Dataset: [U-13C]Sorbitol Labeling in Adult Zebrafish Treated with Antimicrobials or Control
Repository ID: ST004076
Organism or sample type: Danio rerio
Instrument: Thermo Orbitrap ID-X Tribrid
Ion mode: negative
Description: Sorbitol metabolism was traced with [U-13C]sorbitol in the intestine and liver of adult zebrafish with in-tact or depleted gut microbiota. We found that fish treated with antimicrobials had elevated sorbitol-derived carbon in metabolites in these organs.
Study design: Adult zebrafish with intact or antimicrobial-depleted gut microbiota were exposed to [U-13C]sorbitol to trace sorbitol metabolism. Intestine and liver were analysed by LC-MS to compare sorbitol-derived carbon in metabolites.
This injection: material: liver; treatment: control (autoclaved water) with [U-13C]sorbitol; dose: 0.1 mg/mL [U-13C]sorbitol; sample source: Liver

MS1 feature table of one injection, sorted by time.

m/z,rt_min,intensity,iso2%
174.957,0.08,1.1e5,-
78.959,0.08,6.3e4,-
75.009,0.08,5.0e4,-
105.970,0.08,2.7e4,-
72.993,0.08,2.4e4,-
287.994,0.08,2.4e4,-
85.004,0.08,8.5e3,-
80.975,0.08,7.0e3,-
158.057,0.08,6.6e3,-
245.984,0.08,5.6e3,-
113.035,0.08,3.7e3,-
98.036,0.08,3.7e3,-
93.009,0.08,3.1e3,-
96.970,0.09,4.8e4,-
114.936,0.09,2.7e4,-
172.958,0.09,1.3e4,-
295.191,0.09,6.0e3,-
127.897,0.09,5.8e3,-
127.001,0.09,5.8e3,-
219.175,0.09,4.7e3,-
123.056,0.09,4.3e3,-
123.902,0.10,9.6e4,-
125.900,0.10,4.1e4,-
147.946,0.10,5.3e3,-
139.938,0.10,4.4e3,-
109.942,0.10,4.1e3,-
68.996,0.11,7.3e4,-
158.989,0.11,4.5e3,-
194.988,0.11,3.1e3,-
212.979,0.12,6.0e3,-
96.960,0.12,4.2e3,-
143.021,0.12,3.8e3,-
194.905,0.13,6.0e3,-
117.929,0.13,4.8e3,-
125.899,0.13,3.5e3,-
68.996,0.14,7.4e4,-
112.988,0.14,1.2e4,-
168.989,0.14,5.7e3,-
114.936,0.15,1.6e4,-
121.029,0.15,1.0e4,-
101.061,0.15,8.8e3,-
223.020,0.15,3.5e3,-
146.025,0.16,1.2e4,-
141.014,0.16,3.5e3,-
157.123,0.17,7.3e4,-
141.019,0.17,1.2e4,-
118.918,0.17,5.2e3,-
162.984,0.17,3.5e3,-
120.038,0.18,2.4e4,-
142.020,0.18,2.1e4,-
248.973,0.18,1.3e4,-
105.989,0.18,6.8e3,-
143.108,0.19,1.4e4,-
118.919,0.20,4.4e3,-
194.907,0.20,3.5e3,-
115.076,0.23,5.0e3,-
120.038,0.24,2.7e4,-
114.936,0.24,1.3e4,-
119.037,0.25,1.4e4,-
87.045,0.25,3.2e3,-
89.024,0.28,7.4e4,-
136.892,0.28,3.6e4,-
114.936,0.29,1.1e4,-
151.043,0.29,4.9e3,-
138.019,0.30,3.1e3,-
116.072,0.31,4.5e3,-
135.895,0.35,7.3e3,-
158.939,0.35,7.1e3,-
99.006,0.36,4.6e3,-
116.934,0.36,4.1e3,-
121.031,0.36,3.6e3,-
114.936,0.39,9.9e3,-
123.980,0.39,3.2e3,-
89.024,0.40,7.4e4,-
143.991,0.40,9.0e3,-
88.040,0.40,6.8e3,-
88.004,0.41,5.5e3,-
114.936,0.43,9.3e3,-
151.043,0.43,5.3e3,-
116.935,0.43,3.2e3,-
85.029,0.45,3.3e3,-
161.913,0.46,1.0e4,-
132.900,0.47,3.1e3,-
89.025,0.48,7.1e4,-
124.984,0.48,3.1e3,-
231.943,0.49,4.2e3,-
117.929,0.49,3.3e3,-
95.025,0.51,3.7e3,-
114.936,0.53,9.4e3,-
82.041,0.53,3.5e3,-
96.970,0.54,5.2e4,-
151.043,0.62,4.2e3,-
116.935,0.62,3.8e3,-
101.024,0.63,1.1e4,-
87.009,0.64,8.2e3,-
76.970,0.64,6.4e3,-
114.936,0.65,1.1e4,-
103.040,0.67,2.1e4,-
119.037,0.67,1.6e4,-
128.010,0.67,4.1e3,-
116.934,0.68,4.2e3,-
129.092,0.69,3.7e3,-
125.900,0.70,9.1e3,-
180.030,0.70,6.0e3,-
146.969,0.70,4.1e3,-
124.984,0.71,3.8e3,-
89.025,0.74,6.9e4,-
182.989,0.75,8.1e4,-
156.001,0.75,6.9e3,-
129.056,0.77,5.5e3,-
126.031,0.77,3.3e3,-
209.949,0.77,3.2e3,-
87.003,0.77,3.1e3,-
87.045,0.78,3.8e3,-
89.025,0.81,6.7e4,-
142.020,0.81,1.9e4,-
130.087,0.81,1.6e4,-
134.895,0.86,5.6e4,-
151.043,0.87,4.8e3,-
116.972,0.87,4.1e3,-
166.054,0.87,3.3e3,-
120.038,0.88,2.7e4,-
94.981,0.89,7.1e4,-
114.936,0.89,8.2e3,-
99.020,0.90,8.3e3,-
82.041,0.90,5.6e3,-
87.045,0.91,3.5e3,-
112.052,0.92,2.1e4,-
102.056,0.92,4.9e3,-
109.041,0.93,4.1e3,-
73.030,0.94,5.0e4,-
146.969,0.96,5.9e3,-
155.005,0.96,3.5e3,-
124.040,0.97,3.5e3,-
122.025,0.97,3.3e3,-
116.929,0.98,4.1e4,-
114.936,0.98,9.0e3,-
136.991,0.98,3.5e3,-
134.895,1.01,5.6e4,-
120.038,1.03,3.1e4,-
110.024,1.04,3.3e3,-
89.025,1.05,6.8e4,-
73.030,1.06,4.4e4,-
123.902,1.06,2.3e4,-
116.072,1.06,1.0e4,-
88.004,1.07,3.1e3,-
114.936,1.08,7.5e3,-
119.947,1.09,1.1e4,-
112.999,1.10,1.1e4,-
121.031,1.10,4.5e3,-
128.035,1.11,8.1e3,-
98.025,1.11,4.7e3,-
114.936,1.14,5.8e3,-
217.003,1.15,1.3e4,-
101.024,1.15,9.7e3,-
134.866,1.15,3.2e3,-
160.935,1.15,3.1e3,-
157.123,1.16,4.9e4,-
243.009,1.16,7.6e3,-
356.171,1.16,6.1e3,-
179.046,1.16,5.6e3,-
154.087,1.16,4.0e3,-
507.315,1.18,2.0e4,27
270.101,1.18,1.7e4,-
417.322,1.18,1.2e4,-
498.930,1.18,1.2e4,-
495.315,1.18,8.6e3,-
489.277,1.18,7.9e3,-
298.943,1.19,4.5e4,-
747.497,1.19,2.1e4,10
525.325,1.19,1.3e4,-
701.512,1.19,9.5e3,12
465.304,1.19,9.4e3,-
352.213,1.19,7.1e3,-
317.139,1.19,6.6e3,-
699.496,1.19,6.0e3,-
441.224,1.19,5.9e3,-
771.496,1.19,3.1e3,-
391.212,1.19,3.1e3,-
285.116,1.20,4.7e3,-
353.216,1.20,3.7e3,-
748.986,1.20,3.7e3,-
773.534,1.21,4.8e4,12
747.518,1.21,3.4e4,7
279.163,1.21,1.9e4,-
771.518,1.21,1.8e4,-
745.503,1.21,1.0e4,-
435.348,1.21,6.1e3,-
319.158,1.21,5.8e3,-
590.388,1.21,4.5e3,-
381.337,1.21,4.4e3,-
267.123,1.21,4.3e3,-
119.032,1.21,4.2e3,-
271.173,1.21,4.0e3,-
723.981,1.21,3.9e3,-
747.980,1.21,3.3e3,-
699.521,1.22,8.6e4,13
719.466,1.22,3.2e4,21
651.520,1.22,2.2e4,-
725.536,1.22,2.0e4,-
723.521,1.22,1.2e4,-
727.552,1.22,1.0e4,-
677.536,1.22,9.8e3,-
697.505,1.22,9.0e3,-
383.353,1.22,8.9e3,-
745.481,1.22,8.4e3,-
673.481,1.22,7.4e3,-
369.337,1.22,5.3e3,-
743.465,1.22,5.2e3,-
309.174,1.22,5.0e3,-
679.551,1.22,4.6e3,-
625.505,1.22,3.8e3,-
717.450,1.22,3.5e3,-
626.508,1.22,3.2e3,-
297.153,1.23,7.7e4,4
239.067,1.23,5.2e4,-
249.149,1.23,2.6e4,-
653.536,1.23,2.5e4,-
673.505,1.23,2.0e4,-
313.078,1.23,1.2e4,-
703.551,1.23,7.3e3,-
675.520,1.23,7.3e3,-
693.450,1.23,6.7e3,-
589.414,1.23,5.9e3,-
355.321,1.23,5.6e3,-
418.299,1.23,5.0e3,-
233.156,1.23,3.9e3,-
649.505,1.23,3.6e3,-
388.177,1.23,3.5e3,-
239.059,1.24,1.6e4,-
328.223,1.24,6.9e3,-
671.466,1.24,5.9e3,-
114.937,1.24,4.9e3,-
127.897,1.24,3.6e3,-
261.026,1.24,6.0e4,9
255.160,1.24,1.7e4,-
489.395,1.24,7.8e3,-
596.526,1.24,6.4e3,-
390.268,1.24,6.0e3,-
223.028,1.24,5.6e3,-
365.342,1.24,5.5e3,-
115.040,1.24,5.0e3,-
135.971,1.24,4.0e3,-
475.379,1.24,3.7e3,-
386.237,1.24,3.6e3,-
309.280,1.25,8.4e4,-
357.280,1.25,2.6e4,-
355.264,1.25,2.2e4,-
409.236,1.25,1.7e4,-
165.041,1.25,1.6e4,-
434.237,1.25,1.5e4,-
362.237,1.25,1.5e4,-
337.311,1.25,1.3e4,-
408.222,1.25,1.2e4,-
68.996,1.25,8.2e3,-
151.043,1.25,7.5e3,-
388.253,1.25,5.7e3,-
325.312,1.25,4.8e3,-
338.985,1.25,4.6e3,-
240.059,1.25,3.1e3,-
297.279,1.26,2.0e4,-
81.809,1.26,1.8e4,-
423.221,1.26,1.5e4,-
655.473,1.26,1.3e4,-
229.054,1.26,1.1e4,-
295.191,1.26,9.3e3,-
429.374,1.26,8.8e3,-
121.039,1.26,7.5e3,-
82.060,1.26,6.6e3,-
343.285,1.26,5.8e3,-
365.225,1.26,5.4e3,-
257.227,1.26,4.1e3,-
82.313,1.26,3.8e3,-
349.275,1.27,4.1e4,-
363.210,1.27,2.7e4,35
311.295,1.27,2.5e4,-
81.808,1.27,1.5e4,-
377.236,1.27,1.3e4,-
609.489,1.27,1.0e4,-
325.217,1.27,7.1e3,-
321.244,1.27,7.1e3,-
130.088,1.27,6.7e3,-
363.252,1.27,6.3e3,-
191.180,1.27,6.2e3,-
145.050,1.27,4.5e3,-
256.163,1.27,3.9e3,-
75.305,1.27,3.7e3,-
333.279,1.27,3.6e3,-
269.248,1.27,7.1e4,-
367.212,1.27,2.4e4,-
295.264,1.27,2.2e4,-
396.348,1.27,1.6e4,-
461.291,1.27,1.5e4,-
70.313,1.27,1.5e4,-
341.269,1.27,1.4e4,-
445.368,1.27,1.3e4,-
70.312,1.27,1.0e4,-
563.504,1.27,9.1e3,-
205.159,1.27,8.1e3,-
242.176,1.27,8.0e3,-
351.220,1.27,7.8e3,-
435.275,1.27,7.1e3,-
75.734,1.27,6.4e3,-
339.327,1.27,6.2e3,-
607.473,1.27,6.2e3,-
360.221,1.27,5.9e3,-
356.267,1.27,5.4e3,-
317.225,1.27,4.8e3,-
75.305,1.27,4.7e3,-
337.237,1.27,4.6e3,-
82.059,1.27,4.4e3,-
240.070,1.27,4.3e3,-
84.009,1.27,4.1e3,-
157.087,1.27,4.1e3,-
82.312,1.27,3.9e3,-
136.991,1.27,3.6e3,-
70.816,1.27,3.1e3,-
416.022,1.28,1.1e5,3
267.233,1.28,5.2e4,-
389.291,1.28,3.0e4,-
315.254,1.28,1.7e4,-
415.307,1.28,1.5e4,-
328.248,1.28,9.8e3,-
233.154,1.28,9.6e3,-
69.809,1.28,7.9e3,-
73.030,1.28,7.6e3,-
412.343,1.28,7.6e3,-
606.410,1.28,6.5e3,-
375.221,1.28,6.2e3,-
339.254,1.28,5.7e3,-
418.325,1.28,4.2e3,-
70.817,1.28,4.0e3,-
330.263,1.28,4.0e3,-
75.452,1.28,3.4e3,-
150.002,1.28,3.2e3,-
257.223,1.28,3.2e3,-
277.217,1.29,9.2e4,27
257.139,1.29,1.8e4,-
473.218,1.29,1.7e4,-
413.291,1.29,1.6e4,-
173.423,1.29,1.5e4,-
315.233,1.29,9.4e3,-
275.201,1.29,8.6e3,-
171.102,1.29,7.6e3,-
561.489,1.29,7.6e3,-
354.174,1.29,5.6e3,-
583.473,1.29,5.3e3,-
69.808,1.29,4.3e3,-
629.458,1.29,3.8e3,-
187.097,1.29,3.5e3,-
537.489,1.30,9.4e3,-
251.201,1.30,7.8e3,-
535.473,1.30,5.6e3,-
295.227,1.30,5.3e3,-
373.260,1.30,4.7e3,-
293.248,1.30,4.3e3,-
397.352,1.30,4.0e3,-
305.179,1.30,3.2e4,-
228.205,1.30,1.3e4,-
285.207,1.30,1.3e4,-
247.170,1.30,1.2e4,-
605.407,1.30,1.1e4,-
265.217,1.30,1.0e4,-
225.149,1.30,7.8e3,-
511.473,1.30,6.2e3,-
291.160,1.30,5.7e3,-
154.063,1.30,3.8e3,-
338.161,1.30,3.5e3,-
195.139,1.31,6.0e4,-
211.134,1.31,1.5e4,-
297.243,1.31,9.2e3,-
249.153,1.31,8.8e3,-
914.590,1.31,7.3e3,-
112.052,1.31,6.9e3,-
939.595,1.31,4.4e3,-
316.257,1.31,4.0e3,-
241.217,1.32,8.5e4,-
936.576,1.32,1.0e4,-
119.032,1.32,8.4e3,-
876.576,1.32,7.3e3,-
255.124,1.32,6.4e3,-
373.259,1.32,4.5e3,-
328.159,1.32,4.1e3,-
890.591,1.33,9.8e4,-
866.587,1.33,8.0e4,15
892.606,1.33,7.1e4,16
888.575,1.33,6.9e4,-
878.592,1.33,1.8e4,19
850.560,1.33,9.3e3,-
499.310,1.33,7.9e3,-
916.606,1.33,6.0e3,-
812.523,1.33,5.4e3,-
209.154,1.33,5.9e3,-
804.554,1.33,5.5e3,-
255.197,1.33,4.7e3,-
724.486,1.33,4.3e3,-
121.040,1.33,3.1e3,-
844.607,1.34,4.5e4,-
846.622,1.34,2.2e4,-
281.242,1.34,1.3e4,-
